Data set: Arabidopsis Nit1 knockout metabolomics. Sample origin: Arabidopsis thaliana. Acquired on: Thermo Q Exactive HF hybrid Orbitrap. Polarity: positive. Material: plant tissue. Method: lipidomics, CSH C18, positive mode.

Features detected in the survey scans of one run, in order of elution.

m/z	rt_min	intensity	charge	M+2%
259.1081	0.46	7.0e5	-	-
545.3302	0.46	6.9e5	-	-
270.2179	0.46	6.0e5	-	-
376.1007	0.46	5.7e5	-	-
179.0349	0.47	4.5e6	-	-
355.0641	0.47	3.8e6	-	-
258.1339	0.47	2.4e6	-	-
381.1660	0.47	1.9e6	1	-
286.1652	0.47	1.4e6	-	-
279.0632	0.47	1.2e6	-	-
200.0177	0.47	1.2e6	-	-
236.1680	0.47	1.0e6	-	-
247.1842	0.47	9.1e5	-	-
182.0272	0.47	8.8e5	-	-
144.0480	0.47	8.5e5	-	-
198.1491	0.47	8.3e5	-	-
265.1408	0.47	7.7e5	-	-
325.2489	0.47	7.3e5	-	-
180.0277	0.47	6.7e5	-	-
216.1596	0.47	5.6e5	-	-
200.1284	0.47	1.7e6	-	-
212.0921	0.47	1.6e6	-	-
199.1442	0.47	7.0e5	-	-
205.0975	0.47	7.0e5	-	-
237.1093	0.48	4.8e6	1	-
242.1754	0.48	4.2e6	1	-
128.0531	0.48	2.5e6	-	-
212.1650	0.48	1.7e6	-	-
230.1755	0.48	1.6e6	-	-
179.1068	0.48	1.1e6	-	-
239.1282	0.48	1.0e6	-	-
193.0506	0.48	9.0e5	-	-
214.1443	0.48	7.6e5	-	-
236.1131	0.48	7.0e5	-	-
284.1860	0.48	6.8e5	-	-
230.0074	0.48	6.2e5	-	-
186.2219	0.49	5.7e6	1	-
209.2016	0.49	3.6e6	1	-
200.1648	0.49	2.6e6	1	-
423.2031	0.49	1.1e6	-	-
216.1960	0.49	3.5e6	-	-
168.1021	0.49	9.0e5	-	-
207.1594	0.50	1.8e6	-	-
282.1470	0.50	1.4e6	1	-
181.1225	0.50	1.2e6	1	-
183.0783	0.50	9.2e5	-	-
163.1330	0.51	2.2e6	1	-
450.2339	0.51	2.1e6	-	-
266.1729	0.51	2.1e6	-	-
178.0996	0.51	6.3e5	-	-
251.1251	0.51	6.2e5	-	-
455.1894	0.51	5.7e5	-	-
227.1280	0.52	1.2e6	-	-
215.1391	0.52	7.3e5	-	-
214.1798	0.52	7.2e5	-	-
282.2045	0.52	6.2e5	-	-
216.1384	0.52	4.4e6	1	-
243.2071	0.52	1.8e6	1	-
230.2118	0.52	9.9e5	-	-
257.1288	0.52	6.9e5	-	-
265.1407	0.54	2.7e6	1	7
225.1965	0.54	2.4e6	1	-
380.2648	0.55	1.8e6	1	-
363.2383	0.55	1.5e6	-	-
256.1700	0.55	1.3e6	-	-
408.2962	0.55	5.9e5	1	-
665.4057	0.55	5.8e5	1	-
385.2204	0.55	5.6e5	-	-
292.2638	0.55	1.5e6	1	-
266.1520	0.56	2.6e6	1	7
193.1590	0.56	1.5e6	1	-
211.1697	0.56	1.5e6	1	-
175.1484	0.56	9.4e5	1	-
215.0525	0.56	8.1e5	-	-
244.2274	0.57	2.6e6	-	-
256.0802	0.57	2.4e6	1	-
321.2033	0.57	2.0e6	1	13
170.1000	0.57	1.1e6	-	-
281.1521	0.57	1.0e6	-	-
272.0544	0.57	9.2e5	-	-
340.2486	0.57	7.9e5	1	-
381.3116	0.57	6.2e5	-	-
149.0236	0.59	2.7e6	-	-
279.0938	0.59	2.6e6	1	-
291.1958	0.59	1.5e6	1	-
237.0695	0.59	1.0e6	-	-
181.1225	0.60	1.6e6	-	-
272.2224	0.60	1.3e6	1	-
254.2117	0.60	6.3e5	1	-
255.1594	0.61	1.6e6	1	-
272.1860	0.61	1.2e6	-	-
300.2173	0.61	1.1e6	-	-
229.0685	0.62	1.3e6	1	-
343.2959	0.62	1.1e6	-	-
460.2700	0.63	7.6e5	-	-
415.2119	0.63	6.0e5	-	-
340.2487	0.65	4.6e6	1	-
327.0084	0.65	3.2e6	1	96
368.2799	0.65	3.0e6	1	-
275.2009	0.65	2.5e6	1	21
244.1699	0.65	1.2e6	1	-
372.0663	0.65	1.2e6	1	108
257.1902	0.65	1.1e6	1	-
331.0025	0.65	1.1e6	-	-
345.2040	0.65	9.7e5	1	-
225.1963	0.65	4.0e6	1	-
1049.0761	0.65	3.8e6	2	-
232.1083	0.65	1.7e6	-	-
1048.8256	0.65	1.6e6	-	-
1049.3266	0.66	4.7e6	1	-
1049.8277	0.66	2.9e6	1	-
294.2279	0.66	7.9e5	-	-
1052.8296	0.67	7.6e5	1	23
1052.5797	0.68	5.6e5	2	-
271.1696	0.68	1.3e6	1	-
502.3167	0.68	1.3e6	1	-
271.1444	0.68	1.2e6	-	-
437.1939	0.69	2.1e6	1	-
453.1679	0.69	1.3e6	1	-
172.1698	0.69	1.0e6	-	-
459.2496	0.69	8.7e5	-	-
281.1386	0.69	7.0e5	-	-
256.2275	0.70	1.1e6	1	-
209.1541	0.71	6.7e5	-	-
363.2621	0.72	1.3e6	1	-
428.3850	0.72	1.0e6	-	-
244.2063	0.72	6.9e5	-	-
343.2271	0.73	9.6e5	1	-
214.2524	0.74	2.3e6	-	-
316.2850	0.74	1.2e6	1	-
361.3428	0.74	7.1e5	-	-
338.2672	0.74	6.9e5	-	-
303.2468	0.74	7.9e5	1	-
504.3174	0.74	7.3e5	-	-
599.4107	0.75	2.6e6	1	-
378.2908	0.75	1.9e6	-	-
345.2574	0.75	1.9e6	1	-
358.2958	0.75	9.9e5	1	-
230.2481	0.75	8.9e5	-	-
295.2273	0.75	7.8e5	-	-
360.3114	0.75	7.5e5	1	-
330.2641	0.75	7.4e5	1	-
313.2378	0.75	7.0e5	-	-
301.2168	0.75	6.1e5	-	-
332.2799	0.75	5.7e5	-	-
292.2276	0.76	1.0e6	-	-
181.1225	0.76	9.2e5	1	-
149.0236	0.83	2.9e6	-	-
163.1331	0.85	1.3e6	-	-
131.1293	0.87	1.4e6	-	-
221.1176	0.87	7.9e5	1	-
277.1804	0.87	6.8e5	1	-
599.4106	0.88	7.9e5	1	10
322.2382	0.89	7.5e5	-	-
244.2276	0.90	1.1e6	1	-
518.3251	0.90	9.3e5	1	6
324.2537	0.92	6.6e5	1	-
307.2273	0.93	8.9e5	1	57
352.2852	0.93	7.3e5	1	-
149.0236	0.95	2.8e6	-	-
287.2010	0.95	9.2e5	1	-
141.0006	0.95	3.0e6	-	-
327.2324	0.95	1.1e6	1	-
286.2382	0.95	5.7e5	1	-
304.3004	0.98	8.4e5	1	-
339.2512	0.98	7.2e5	1	-
200.2012	0.98	4.2e6	1	-
268.2639	0.99	2.9e6	1	-
294.2069	0.99	7.3e5	1	-
308.2564	1.00	4.1e6	1	2
294.2644	1.01	7.2e5	1	-
452.3224	1.02	1.3e6	1	-
267.1859	1.02	1.8e6	-	-
299.1282	1.04	4.2e6	1	-
422.3746	1.04	1.1e6	1	-
337.0841	1.04	7.1e5	1	-
267.1725	1.05	2.2e6	1	-
520.3407	1.05	2.2e6	1	7
163.1331	1.05	1.4e6	-	-
367.2460	1.05	8.0e5	1	-
383.2586	1.08	9.4e5	1	-
271.2272	1.09	1.2e6	1	-
316.2851	1.09	7.3e5	1	-
599.4104	1.10	1.9e6	1	-
286.2381	1.10	1.1e6	1	-
131.1293	1.10	8.8e5	-	-
314.2693	1.10	7.0e5	1	-
313.1438	1.11	5.3e6	1	2
149.0236	1.11	4.1e6	-	-
358.2017	1.11	3.8e6	1	-
300.2901	1.11	2.0e6	1	-
335.1257	1.11	1.3e6	1	-
318.3007	1.12	1.3e6	1	-
520.3405	1.14	2.0e6	1	-
268.1941	1.15	2.2e6	-	-
277.2166	1.15	1.2e6	1	-
184.0998	1.15	7.7e5	1	-
295.2272	1.16	1.1e6	1	-
466.2934	1.16	1.0e6	1	-
340.2848	1.16	7.5e5	1	-
